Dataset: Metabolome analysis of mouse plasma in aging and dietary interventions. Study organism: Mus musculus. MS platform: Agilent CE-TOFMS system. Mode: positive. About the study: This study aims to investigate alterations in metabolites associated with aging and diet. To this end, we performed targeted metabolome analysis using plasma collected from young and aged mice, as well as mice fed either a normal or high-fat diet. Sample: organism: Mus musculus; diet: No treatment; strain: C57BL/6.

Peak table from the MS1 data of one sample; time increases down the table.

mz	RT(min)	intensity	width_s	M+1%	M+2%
65.822	30.09	1.2e4	7	-	-
66.455	30.09	5.3e3	7	-	-
165.008	30.09	2.7e3	6	-	-
67.025	30.11	3.3e3	11	-	-
297.245	30.11	2.6e3	46	-	-
107.069	30.14	3.7e3	7	-	-
83.149	30.15	2.9e3	11	-	-
66.544	30.16	4.8e3	5	-	-
311.260	30.17	4.4e3	13	-	-
311.254	30.18	4.4e3	7	-	-
162.995	30.19	4.4e3	10	-	-
135.028	30.20	3.9e3	28	-	-
64.018	30.20	2.9e3	27	-	-
165.014	30.20	2.8e3	8	-	-
116.996	30.21	5.4e3	7	-	-
66.931	30.23	3.2e3	7	-	-
267.234	30.23	2.2e3	38	-	-
65.991	30.24	9.1e3	6	-	-
67.205	30.24	2.8e3	6	-	-
182.037	30.26	2.7e3	14	-	-
55.037	30.27	1.0e4	12	-	-
66.196	30.28	1.2e4	5	-	-
66.973	30.28	3.1e3	3	-	-
487.358	30.29	3.0e3	33	-	-
182.032	30.31	3.0e3	16	-	-
66.371	30.36	6.0e3	10	-	-
68.016	30.36	3.9e3	5	-	-
67.276	30.36	2.7e3	7	-	-
67.351	30.36	2.5e3	5	-	-
201.117	30.36	2.3e3	16	-	-
67.451	30.37	2.5e3	7	-	-
165.008	30.38	2.9e3	24	-	-
93.053	30.44	3.4e3	25	-	-
66.955	30.44	3.1e3	5	-	-
66.521	30.45	5.0e3	5	-	-
67.271	30.46	2.7e3	4	-	-
251.080	30.47	2.4e3	5	-	-
66.024	30.48	8.8e3	27	-	-
66.747	30.48	3.9e3	7	-	-
97.171	30.50	5.9e3	59	-	-
83.149	30.50	2.8e3	18	-	-
182.038	30.54	2.6e3	13	-	-
223.102	30.56	2.4e3	29	-	-
182.032	30.57	3.2e3	27	-	-
67.412	30.57	2.4e3	5	-	-
152.047	30.58	3.5e3	355	-	-
101.010	30.58	2.8e3	24	-	-
66.587	30.59	4.5e3	4	-	-
107.072	30.60	4.0e3	13	-	-
421.353	30.60	2.6e3	385	-	-
66.615	30.61	4.4e3	5	-	-
183.211	30.61	2.4e3	35	-	-
55.037	30.63	1.0e4	9	-	-
66.371	30.63	6.1e3	8	-	-
165.015	30.64	2.6e3	12	-	-
66.563	30.65	4.8e3	5	-	-
116.986	30.65	4.7e3	8	-	-
68.067	30.65	2.3e3	9	-	-
311.254	30.66	4.5e3	29	-	-
67.313	30.66	2.6e3	9	-	-
101.013	30.68	2.6e3	9	-	-
66.691	30.69	4.0e3	7	-	-
64.891	30.69	2.4e3	8	-	-
125.039	30.70	2.9e3	95	-	-
197.229	30.70	2.5e3	108	-	-
107.069	30.71	3.6e3	12	-	-
87.080	30.73	2.6e3	13	-	-
83.149	30.74	2.5e3	7	-	-
385.297	30.74	2.2e3	6	31	-
487.365	30.75	2.8e3	5	-	-
116.996	30.76	5.5e3	55	-	-
135.028	30.76	3.7e3	35	-	-
68.019	30.77	4.5e3	15	-	-
251.073	30.81	2.7e3	45	-	-
67.313	30.81	2.5e3	5	-	-
68.022	30.85	4.1e3	23	-	-
66.690	30.87	4.3e3	11	-	-
311.254	30.87	4.2e3	4	-	-
183.211	30.87	2.5e3	53	-	-
413.323	30.88	3.4e3	30	-	-
385.290	30.88	2.6e3	11	-	-
64.946	30.89	2.4e3	6	-	-
67.418	30.89	2.4e3	7	-	-
162.995	30.90	3.8e3	23	-	-
66.389	30.91	6.1e3	4	-	-
297.244	30.91	2.3e3	5	-	-
66.549	30.93	4.8e3	6	-	-
68.998	30.95	6.0e3	267	-	-
66.851	30.95	3.5e3	5	-	-
487.365	30.95	3.1e3	21	-	-
64.018	30.96	2.8e3	28	-	-
297.239	30.96	2.5e3	9	-	-
67.356	30.96	2.4e3	6	-	-
385.297	30.96	2.4e3	6	-	-
64.980	30.97	2.7e3	5	-	-
83.149	30.97	2.7e3	11	-	-
165.015	30.99	3.0e3	7	-	-
66.394	31.01	6.0e3	5	-	-
67.427	31.03	2.2e3	5	-	-
162.990	31.07	4.3e3	5	-	-
66.757	31.07	4.0e3	7	-	-
165.008	31.07	2.5e3	8	-	-
413.330	31.09	3.2e3	5	-	-
66.187	31.10	1.2e4	3	-	-
267.228	31.10	2.4e3	9	-	-
68.068	31.11	2.9e3	8	-	-
66.028	31.15	8.5e3	13	-	-
67.360	31.16	2.4e3	5	-	-
162.990	31.17	4.2e3	7	-	-
66.926	31.17	3.3e3	9	-	-
385.291	31.17	2.5e3	15	-	-
153.035	31.18	1.0e4	75	-	-
107.072	31.18	3.5e3	42	-	-
65.920	31.20	1.0e4	5	-	-
66.658	31.20	4.5e3	5	-	-
66.983	31.20	3.1e3	7	-	-
67.328	31.20	2.5e3	6	-	-
66.578	31.21	4.7e3	3	-	-
487.357	31.23	3.1e3	6	-	-
83.149	31.25	2.5e3	7	-	-
55.037	31.26	1.1e4	5	-	-
311.254	31.27	4.6e3	25	-	-
66.352	31.28	6.3e3	7	-	-
67.516	31.28	2.3e3	4	-	-
125.043	31.29	2.6e3	6	-	-
203.078	31.31	2.8e3	187	-	-
66.014	31.33	8.9e3	5	-	-
165.008	31.33	2.8e3	14	-	-
87.081	31.33	2.8e3	29	-	-
385.298	31.33	2.2e3	9	-	-
162.995	31.35	4.0e3	19	-	-
66.780	31.35	3.9e3	5	-	-
413.330	31.35	3.2e3	9	-	-
355.280	31.36	6.0e3	104	-	-
137.041	31.36	4.8e3	16	-	-
487.365	31.38	3.2e3	14	-	-
66.024	31.39	8.7e3	5	-	-
182.032	31.40	3.2e3	9	-	-
487.357	31.44	2.7e3	4	-	-
101.012	31.44	2.5e3	5	-	-
125.043	31.45	2.2e3	5	-	-
116.996	31.46	5.8e3	15	-	-
64.019	31.46	2.7e3	25	-	-
66.714	31.47	4.0e3	8	-	-
67.370	31.47	2.4e3	5	-	-
66.024	31.48	8.6e3	5	-	-
66.484	31.48	5.2e3	6	-	-
66.789	31.49	3.7e3	7	-	-
311.254	31.50	4.6e3	23	-	-
67.455	31.51	2.5e3	5	-	-
117.010	31.53	2.6e3	9	-	-
385.290	31.54	2.6e3	23	-	-
116.986	31.55	4.2e3	9	-	-
162.990	31.55	4.0e3	5	-	-
101.009	31.55	3.0e3	51	-	-
163.992	31.55	2.6e3	5	-	-
66.709	31.57	4.0e3	5	-	-
64.844	31.57	2.3e3	8	-	-
64.793	31.57	2.2e3	7	-	-
83.149	31.58	2.6e3	12	-	-
67.413	31.58	2.4e3	9	-	-
267.234	31.58	2.3e3	35	-	-
64.015	31.59	2.3e3	5	-	-
66.502	31.60	5.0e3	6	-	-
66.945	31.60	3.3e3	14	-	-
487.365	31.60	2.7e3	7	-	-
66.455	31.61	5.7e3	9	-	-
66.024	31.63	8.6e3	8	-	-
68.998	31.64	5.6e3	89	-	-
51.106	31.64	2.3e3	44	-	-
219.054	31.66	5.1e3	717	-	-
135.028	31.66	3.9e3	63	-	-
84.962	31.66	3.1e3	39	-	-
67.219	31.66	2.9e3	7	-	-
101.013	31.66	2.6e3	9	-	-
162.990	31.67	4.5e3	7	-	-
165.008	31.67	2.7e3	14	-	-
355.280	31.68	5.8e3	67	-	-
67.025	31.69	3.0e3	5	-	-
385.290	31.69	2.6e3	23	-	-
55.037	31.70	1.1e4	15	-	-
84.077	31.71	2.3e3	275	-	-
66.196	31.73	9.6e3	3	-	-
165.015	31.74	2.5e3	5	-	-
66.296	31.76	7.0e3	5	-	-
116.986	31.77	4.1e3	5	-	-
68.018	31.77	3.9e3	4	-	-
66.342	31.78	6.2e3	7	-	-
66.502	31.81	4.9e3	7	-	-
66.728	31.81	4.0e3	5	-	-
297.245	31.81	2.7e3	83	-	-
487.365	31.83	2.7e3	7	-	-
66.573	31.84	4.8e3	5	-	-
355.287	31.85	5.3e3	11	-	-
66.230	31.86	8.8e3	4	-	-
68.022	31.87	3.8e3	9	-	-
165.008	31.88	2.6e3	9	-	-
201.111	31.88	2.6e3	7	-	-
67.356	31.88	2.5e3	6	-	-
162.995	31.89	4.1e3	4	-	-
